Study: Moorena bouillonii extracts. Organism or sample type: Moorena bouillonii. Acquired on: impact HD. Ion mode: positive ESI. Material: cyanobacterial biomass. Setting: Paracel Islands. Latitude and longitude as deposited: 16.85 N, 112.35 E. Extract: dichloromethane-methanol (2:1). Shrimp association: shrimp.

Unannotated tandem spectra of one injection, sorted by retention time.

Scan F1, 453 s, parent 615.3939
1) m/z: 275.1022 Int.: 1
2) m/z: 374.2588 Int.: 1
3) m/z: 380.3823 Int.: 1
4) m/z: 481.2794 Int.: 2
5) m/z: 482.2876 Int.: 1
6) m/z: 557.4548 Int.: 1
7) m/z: 584.4840 Int.: 1
8) m/z: 612.5002 Int.: 1
9) m/z: 612.6060 Int.: 1
10) m/z: 613.5042 Int.: 1
11) m/z: 613.5916 Int.: 1
12) m/z: 615.3933 Int.: 100

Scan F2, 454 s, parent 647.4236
1) m/z: 423.1660 Int.: 5
2) m/z: 479.2309 Int.: 8
3) m/z: 480.2347 Int.: 3
4) m/z: 535.2949 Int.: 11
5) m/z: 536.3007 Int.: 5
6) m/z: 591.3591 Int.: 9
7) m/z: 592.3626 Int.: 4
8) m/z: 608.4208 Int.: 1
9) m/z: 644.3941 Int.: 4
10) m/z: 644.5773 Int.: 1
11) m/z: 645.3953 Int.: 2
12) m/z: 645.5267 Int.: 2
13) m/z: 645.6379 Int.: 1
14) m/z: 647.4229 Int.: 100

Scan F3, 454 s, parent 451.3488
1) m/z: 86.0646 Int.: 33
2) m/z: 132.0773 Int.: 14
3) m/z: 182.1344 Int.: 100
4) m/z: 183.1375 Int.: 14
5) m/z: 200.1456 Int.: 50
6) m/z: 267.2299 Int.: 49
7) m/z: 295.2278 Int.: 27
8) m/z: 296.2308 Int.: 7
9) m/z: 313.2383 Int.: 22
10) m/z: 320.2496 Int.: 13
11) m/z: 338.2655 Int.: 7
12) m/z: 384.2577 Int.: 9
13) m/z: 433.3423 Int.: 9
14) m/z: 451.3446 Int.: 10

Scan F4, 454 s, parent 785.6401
1) m/z: 317.2101 Int.: 3
2) m/z: 360.2446 Int.: 17
3) m/z: 473.3311 Int.: 22
4) m/z: 474.3348 Int.: 6
5) m/z: 479.3830 Int.: 9
6) m/z: 480.3858 Int.: 4
7) m/z: 579.3248 Int.: 4
8) m/z: 635.3862 Int.: 5
9) m/z: 672.5621 Int.: 4
10) m/z: 691.4493 Int.: 55
11) m/z: 692.4536 Int.: 32
12) m/z: 693.4567 Int.: 8
13) m/z: 783.6259 Int.: 62
14) m/z: 785.6392 Int.: 100

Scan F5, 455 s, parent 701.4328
1) m/z: 222.1296 Int.: 1
2) m/z: 360.2431 Int.: 3
3) m/z: 361.2487 Int.: 1
4) m/z: 473.3271 Int.: 1
5) m/z: 586.4788 Int.: 1
6) m/z: 587.4817 Int.: 1
7) m/z: 643.5000 Int.: 1
8) m/z: 649.4282 Int.: 1
9) m/z: 698.5345 Int.: 1
10) m/z: 698.6823 Int.: 3
11) m/z: 699.4165 Int.: 1
12) m/z: 699.5660 Int.: 14
13) m/z: 699.6859 Int.: 2
14) m/z: 701.4329 Int.: 100

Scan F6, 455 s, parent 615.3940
1) m/z: 275.1057 Int.: 1
2) m/z: 283.2510 Int.: 1
3) m/z: 481.2825 Int.: 2
4) m/z: 482.2892 Int.: 1
5) m/z: 557.4568 Int.: 1
6) m/z: 612.6166 Int.: 1
7) m/z: 613.5114 Int.: 1
8) m/z: 613.6108 Int.: 1
9) m/z: 615.3937 Int.: 100

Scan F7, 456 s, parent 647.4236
1) m/z: 423.1664 Int.: 5
2) m/z: 424.1664 Int.: 1
3) m/z: 479.2315 Int.: 11
4) m/z: 480.2355 Int.: 5
5) m/z: 535.2950 Int.: 19
6) m/z: 536.2985 Int.: 6
7) m/z: 591.3597 Int.: 18
8) m/z: 592.3601 Int.: 5
9) m/z: 593.3662 Int.: 2
10) m/z: 644.3927 Int.: 3
11) m/z: 644.5833 Int.: 2
12) m/z: 645.5073 Int.: 2
13) m/z: 645.6341 Int.: 2
14) m/z: 647.4230 Int.: 100

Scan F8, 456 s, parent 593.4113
1) m/z: 93.0389 Int.: 5
2) m/z: 107.0573 Int.: 4
3) m/z: 135.0923 Int.: 100
4) m/z: 136.0958 Int.: 12
5) m/z: 210.1318 Int.: 4
6) m/z: 347.1700 Int.: 3
7) m/z: 481.2829 Int.: 21
8) m/z: 482.2874 Int.: 7
9) m/z: 537.3472 Int.: 21
10) m/z: 538.3509 Int.: 9
11) m/z: 590.4473 Int.: 5
12) m/z: 590.5645 Int.: 21
13) m/z: 591.5692 Int.: 10
14) m/z: 593.4111 Int.: 14

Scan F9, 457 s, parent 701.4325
1) m/z: 360.2447 Int.: 2
2) m/z: 473.3307 Int.: 1
3) m/z: 586.4810 Int.: 2
4) m/z: 587.4841 Int.: 1
5) m/z: 669.4076 Int.: 1
6) m/z: 698.5311 Int.: 1
7) m/z: 698.6815 Int.: 3
8) m/z: 699.4167 Int.: 1
9) m/z: 699.5654 Int.: 12
10) m/z: 699.6885 Int.: 2
11) m/z: 701.4325 Int.: 100

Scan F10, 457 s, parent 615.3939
1) m/z: 481.2846 Int.: 2
2) m/z: 482.2791 Int.: 1
3) m/z: 557.4548 Int.: 1
4) m/z: 582.3388 Int.: 1
5) m/z: 612.5013 Int.: 1
6) m/z: 612.6047 Int.: 1
7) m/z: 613.5040 Int.: 1
8) m/z: 613.6161 Int.: 1
9) m/z: 615.3938 Int.: 100

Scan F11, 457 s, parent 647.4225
1) m/z: 423.1648 Int.: 6
2) m/z: 424.1707 Int.: 2
3) m/z: 479.2308 Int.: 23
4) m/z: 480.2335 Int.: 7
5) m/z: 535.2939 Int.: 41
6) m/z: 536.2992 Int.: 17
7) m/z: 537.3035 Int.: 3
8) m/z: 591.3583 Int.: 41
9) m/z: 592.3619 Int.: 19
10) m/z: 593.3665 Int.: 2
11) m/z: 644.3919 Int.: 5
12) m/z: 644.6236 Int.: 2
13) m/z: 645.5061 Int.: 3
14) m/z: 647.4231 Int.: 100

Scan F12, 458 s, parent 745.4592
1) m/z: 101.0417 Int.: 4
2) m/z: 360.2442 Int.: 10
3) m/z: 361.2480 Int.: 2
4) m/z: 473.3329 Int.: 7
5) m/z: 630.5088 Int.: 6
6) m/z: 631.5119 Int.: 2
7) m/z: 701.4319 Int.: 7
8) m/z: 702.4341 Int.: 4
9) m/z: 713.4395 Int.: 2
10) m/z: 742.4584 Int.: 23
11) m/z: 742.6704 Int.: 2
12) m/z: 743.4625 Int.: 12
13) m/z: 743.5922 Int.: 62
14) m/z: 745.4595 Int.: 100
